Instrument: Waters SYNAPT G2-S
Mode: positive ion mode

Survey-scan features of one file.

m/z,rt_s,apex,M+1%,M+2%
554.244,170,7.4e3,-,-
391.200,171,4.5e4,-,-
373.189,171,2.9e4,-,-
324.637,171,1.7e4,40,-
316.211,171,1.7e4,-,-
695.339,171,8.6e3,68,-
197.129,171,5.6e3,-,-
307.163,171,5.0e3,-,-
296.125,171,4.7e3,-,-
275.146,171,4.5e3,-,-
235.027,172,1.5e4,-,-
314.984,172,1.4e4,-,-
251.139,172,1.3e4,-,-
253.038,172,7.8e3,-,-
373.146,172,4.6e3,-,-
476.544,172,4.3e3,-,-
332.994,172,4.0e3,-,-
281.080,173,2.6e4,-,-
233.012,173,2.2e4,15,-
387.161,173,2.1e4,16,-
353.995,173,1.6e4,16,-
451.189,173,1.5e4,-,-
251.022,173,1.5e4,-,-
237.007,173,1.4e4,-,-
312.968,173,1.3e4,-,-
181.050,173,1.3e4,-,-
299.091,173,1.2e4,-,-
269.032,173,1.2e4,-,-
177.055,173,1.1e4,-,-
274.038,173,1.0e4,-,-
255.017,173,8.9e3,-,-
330.979,173,7.8e3,-,-
182.081,173,7.6e3,-,-
312.012,173,7.3e3,-,-
273.028,173,7.1e3,-,-
136.076,173,7.0e3,-,-
292.048,173,6.7e3,-,-
863.423,173,6.7e3,-,-
293.099,173,6.6e3,-,-
372.005,173,6.5e3,-,-
86.097,173,6.4e3,-,-
217.989,173,6.2e3,-,-
297.053,173,6.0e3,-,-
278.060,173,5.9e3,-,-
362.969,173,5.6e3,-,-
290.010,173,5.6e3,-,-
313.096,173,5.5e3,-,-
200.986,173,5.2e3,-,-
218.996,173,5.1e3,-,-
165.055,173,4.9e3,-,-
287.095,173,4.7e3,-,-
348.990,173,4.6e3,-,-
287.042,173,4.1e3,-,-
258.063,173,4.0e3,-,-
374.152,173,3.8e3,-,-
370.118,173,3.6e3,-,-
235.999,173,3.6e3,-,-
278.033,173,3.5e3,-,-
365.177,174,1.5e4,19,-
284.973,174,1.1e4,-,-
738.327,174,1.0e4,-,-
205.017,174,9.7e3,-,-
347.167,174,7.4e3,-,-
303.115,174,6.4e3,-,-
187.006,174,5.9e3,-,-
223.028,174,4.5e3,-,-
318.067,175,2.0e4,-,-
585.286,175,1.9e4,32,-
623.301,175,1.1e4,-,-
162.055,175,7.4e3,-,-
187.144,175,7.0e3,-,-
381.151,175,6.2e3,-,-
221.012,175,6.1e3,-,-
137.060,175,5.4e3,-,-
220.027,175,3.8e3,-,-
239.022,175,3.7e3,-,-
316.211,176,5.4e4,18,-
360.201,176,1.6e4,15,-
353.048,176,1.3e4,-,-
178.032,177,5.2e4,13,-
203.996,177,1.0e4,-,-
382.244,177,1.0e4,-,-
215.139,177,7.9e3,-,-
151.075,177,7.6e3,-,-
133.065,177,7.5e3,-,-
406.196,177,6.4e3,-,-
311.159,177,5.6e3,-,-
197.048,177,4.4e3,-,-
260.932,177,4.2e3,-,-
259.115,177,4.0e3,-,-
91.055,177,3.9e3,-,-
222.008,177,3.7e3,-,-
144.044,177,3.6e3,-,-
318.190,178,7.2e4,-,-
179.069,178,1.3e4,-,-
193.053,178,5.3e3,-,-
235.027,180,1.3e4,-,-
217.017,180,1.2e4,-,-
240.927,180,9.3e3,-,-
243.080,180,7.5e3,-,-
526.747,181,3.7e4,-,-
208.955,181,8.5e3,-,-
229.075,181,5.6e3,-,-
263.138,181,5.2e3,-,-
261.089,181,5.1e3,-,-
219.897,181,4.1e3,-,-
152.016,182,1.5e4,-,-
242.922,182,9.5e3,-,-
268.921,182,9.0e3,-,-
562.256,182,7.4e3,-,-
308.070,182,7.3e3,-,-
289.125,182,6.5e3,-,-
189.048,182,6.3e3,-,-
290.059,182,5.6e3,-,-
274.894,182,3.9e3,-,-
153.020,182,3.9e3,-,-
206.917,182,3.6e3,-,-
157.975,182,3.5e3,-,-
359.167,183,2.7e4,-,-
330.184,183,1.5e4,-,-
445.190,183,5.8e3,-,-
245.070,183,5.4e3,-,-
182.956,183,4.1e3,-,-
191.941,183,3.6e3,-,-
172.039,184,5.1e4,-,-
320.076,184,2.6e4,-,-
259.058,184,9.8e3,-,-
283.085,184,5.4e3,-,-
589.305,184,4.7e3,-,-
259.085,184,4.5e3,-,-
340.102,185,5.4e4,-,-
290.033,185,3.3e4,-,-
202.017,185,2.9e4,-,-
315.154,185,2.5e4,-,-
220.028,185,1.8e4,-,-
394.021,185,1.6e4,-,-
146.060,185,1.4e4,-,-
262.038,185,1.2e4,-,-
396.060,185,1.1e4,-,-
230.012,185,8.5e3,-,-
256.085,185,7.6e3,-,-
332.046,185,6.6e3,-,-
265.074,185,6.4e3,-,-
389.177,185,6.3e3,-,-
267.119,185,5.5e3,-,-
213.080,185,4.1e3,-,-
387.162,186,1.4e4,-,-
308.043,186,1.0e4,-,-
251.139,186,6.5e3,-,-
660.297,186,5.6e3,-,-
302.889,186,3.5e3,-,-
177.055,187,1.9e4,-,-
325.175,187,1.2e4,-,-
327.141,187,1.2e4,-,-
254.068,187,4.4e3,-,-
257.069,187,3.6e3,-,-
359.101,188,3.3e4,-,-
343.135,188,2.0e4,-,-
299.080,188,1.4e4,-,-
363.162,188,9.4e3,-,-
229.104,188,7.5e3,-,-
481.178,188,6.4e3,-,-
379.135,188,3.6e3,-,-
246.007,189,7.2e4,12,-
218.012,189,6.9e4,-,-
116.050,189,6.8e4,-,-
236.023,189,3.3e4,-,-
264.017,189,2.0e4,-,-
321.087,189,1.9e4,23,-
262.997,189,1.6e4,-,-
161.047,189,1.3e4,-,-
501.258,189,1.2e4,66,-
362.216,189,1.2e4,-,-
134.060,189,1.2e4,-,-
257.000,189,9.3e3,-,-
185.071,189,9.3e3,-,-
232.976,189,6.6e3,-,-
139.029,189,6.3e3,-,-
427.127,189,6.0e3,-,-
297.064,189,4.2e3,-,-
247.045,189,3.9e3,-,-
198.996,189,3.8e3,-,-
234.007,190,2.4e4,-,-
313.052,190,2.2e4,-,-
121.029,190,1.8e4,-,-
297.087,190,1.4e4,18,-
252.017,190,1.1e4,-,-
190.018,190,1.1e4,-,-
327.201,190,9.7e3,-,-
181.097,190,8.5e3,-,-
215.996,190,8.1e3,-,-
331.062,190,6.3e3,-,-
208.028,190,6.2e3,-,-
201.123,190,4.9e3,-,-
380.094,192,3.7e4,25,-
608.249,192,2.4e4,62,-
281.069,192,6.7e3,-,-
267.080,192,4.4e3,-,-
345.121,192,3.6e3,-,-
248.023,193,3.9e4,-,-
181.133,193,2.2e4,-,-
409.203,193,2.1e4,19,-
329.156,193,2.0e4,-,-
205.017,193,2.0e4,-,-
209.048,193,1.9e4,-,-
191.038,193,1.7e4,-,-
227.058,193,1.4e4,-,-
204.033,193,9.9e3,-,-
215.125,193,5.9e3,-,-
268.085,193,4.8e3,-,-
253.038,193,3.7e3,-,-
146.060,194,5.8e4,-,-
502.285,194,2.9e4,-,-
186.023,194,9.7e3,-,-
222.043,194,5.9e3,-,-
391.193,194,4.9e3,-,-
190.122,195,2.8e4,-,-
197.117,195,8.5e3,-,-
411.095,195,7.9e3,-,-
188.107,195,6.9e3,-,-
425.178,195,6.8e3,-,-
395.129,195,6.8e3,-,-
179.107,195,6.0e3,-,-
449.238,195,5.7e3,-,-
362.241,195,5.6e3,-,-
195.033,195,5.0e3,-,-
178.086,195,4.7e3,-,-
135.080,196,4.7e4,-,-
163.075,196,4.5e4,-,-
181.086,196,3.4e4,-,-
329.193,196,1.2e4,-,-
121.065,196,1.2e4,-,-
117.070,196,1.0e4,-,-
231.090,196,7.5e3,-,-
492.226,196,7.4e3,-,-
423.219,196,4.2e3,-,-
107.086,196,3.8e3,-,-
145.065,197,8.2e3,-,-
107.049,197,5.7e3,-,-
411.161,198,5.6e4,-,-
483.128,198,5.5e4,-,-
427.127,198,4.6e4,-,-
469.139,198,2.5e4,-,-
279.133,198,2.1e4,-,-
134.097,198,1.9e4,-,-
369.049,198,1.6e4,-,-
147.044,198,1.5e4,-,-
241.074,198,1.3e4,-,-
413.138,198,1.2e4,-,-
251.139,198,1.1e4,-,-
235.054,198,9.9e3,-,-
126.970,198,9.2e3,-,-
323.044,198,8.8e3,-,-
110.976,198,8.6e3,-,-
221.012,198,8.6e3,-,-
263.048,198,8.3e3,-,-
98.976,198,8.1e3,-,-
260.991,198,7.8e3,-,-
453.001,198,7.7e3,-,-
152.986,198,7.5e3,-,-
132.081,198,7.5e3,-,-
144.081,198,6.4e3,-,-
367.107,198,5.9e3,-,-
170.997,198,5.5e3,-,-
170.060,198,5.2e3,-,-
192.102,198,5.2e3,-,-
562.268,198,5.0e3,-,-
158.996,198,4.8e3,-,-
128.986,198,4.8e3,-,-
173.003,198,4.8e3,-,-
259.084,198,4.6e3,-,-
325.097,198,4.5e3,-,-
158.096,198,4.3e3,-,-
267.119,198,4.2e3,-,-
133.065,198,4.1e3,-,-
153.022,198,3.8e3,-,-
257.128,198,3.7e3,-,-
285.123,199,3.3e4,18,-
208.097,199,2.5e4,-,-
357.151,199,1.8e4,-,-
159.092,199,1.8e4,-,-
180.102,199,1.4e4,-,-
302.149,199,1.4e4,23,-
562.019,199,5.7e3,-,-
225.122,199,4.3e3,-,-
341.055,199,3.9e3,-,-
340.175,200,7.2e3,-,-
361.114,200,5.4e3,-,-
243.087,201,3.3e4,-,-
159.113,201,1.1e4,-,-
298.095,201,8.1e3,-,-
285.098,201,6.8e3,-,-
355.070,201,4.7e3,-,-
188.070,201,3.8e3,-,-
180.994,201,3.7e3,-,-
211.027,202,7.0e4,-,-
209.012,202,3.3e4,-,-
167.038,202,2.8e4,-,-
229.038,202,2.5e4,-,-
185.048,202,1.9e4,-,-
193.017,202,1.6e4,-,-
381.084,202,1.5e4,-,-
227.023,202,1.3e4,-,-
294.979,202,1.3e4,-,-
239.059,202,1.2e4,-,-
163.006,202,1.2e4,-,-
226.968,202,1.1e4,-,-
273.001,202,9.8e3,-,-
197.039,202,9.5e3,-,-
181.017,202,7.4e3,-,-
257.069,202,7.3e3,-,-
215.049,202,7.2e3,-,-
165.022,202,6.9e3,-,-
291.011,202,6.5e3,-,-
191.001,202,6.1e3,-,-
183.032,202,5.8e3,-,-
199.028,202,5.8e3,-,-
293.027,202,5.6e3,-,-
303.140,202,5.5e3,-,-
187.108,202,4.9e3,-,-
169.017,202,4.6e3,-,-
151.007,202,4.4e3,-,-
245.010,202,3.5e3,-,-
254.069,203,3.4e4,-,-
238.105,203,1.6e4,-,-
212.059,203,1.6e4,22,-
230.070,203,9.4e3,-,-
272.080,203,9.0e3,-,-
210.080,203,7.4e3,-,-
258.091,203,5.9e3,-,-
384.027,203,5.4e3,-,-
341.120,205,1.7e4,-,-
357.085,205,1.1e4,-,-
227.059,205,9.3e3,-,-
343.130,205,8.8e3,-,-
373.182,205,7.9e3,-,-
381.151,205,6.5e3,-,-
224.059,205,6.1e3,-,-
181.053,205,6.1e3,-,-
199.064,205,4.5e3,-,-
260.086,205,4.3e3,-,-
375.094,205,4.2e3,-,-
330.191,205,3.8e3,-,-
182.129,206,6.9e4,11,-
211.064,206,2.2e4,-,-
231.075,206,1.9e4,-,-
289.049,206,1.8e4,-,-
255.073,206,1.7e4,-,-
333.151,206,1.7e4,-,-
229.075,206,1.3e4,-,-
249.080,206,1.2e4,-,-
255.054,206,1.1e4,-,-
209.048,206,1.1e4,-,-
275.060,206,8.7e3,-,-
480.977,206,5.6e3,-,-
331.131,206,5.3e3,-,-
215.086,206,4.3e3,-,-
204.111,206,3.6e3,-,-
225.079,207,1.6e4,-,-
339.006,207,5.4e3,-,-
261.101,207,5.3e3,-,-
371.227,208,3.2e4,20,-
279.134,208,1.3e4,-,-
407.187,208,1.2e4,-,-
388.253,208,9.4e3,-,-
423.161,208,6.9e3,-,-
356.217,208,6.8e3,-,-
319.174,208,6.5e3,-,-
193.053,208,5.3e3,-,-
258.938,208,4.1e3,-,-
387.161,209,3.4e4,18,-
389.138,209,1.5e4,-,-
419.099,209,9.8e3,-,-
160.007,209,7.5e3,-,-
298.095,209,6.9e3,-,-
178.017,209,5.4e3,-,-
267.089,209,4.2e3,-,-
149.096,209,3.9e3,-,-
202.017,210,7.2e4,-,-
248.023,210,5.5e4,-,-
264.054,210,5.5e4,-,-
220.028,210,3.8e4,-,-
453.229,210,2.4e4,23,-
208.097,210,2.2e4,-,-
266.033,210,2.0e4,-,-
238.038,210,1.9e4,-,-
122.060,210,1.7e4,-,-
248.089,210,1.6e4,-,-
258.008,210,9.0e3,-,-
469.203,210,8.4e3,-,-
247.065,210,8.3e3,-,-
118.065,210,8.2e3,-,-
146.060,210,8.1e3,-,-
120.081,210,7.6e3,-,-
435.219,210,6.8e3,-,-
243.044,210,6.7e3,-,-
136.076,210,5.3e3,-,-
259.015,210,5.1e3,-,-
409.984,210,4.1e3,-,-
139.006,210,3.6e3,-,-
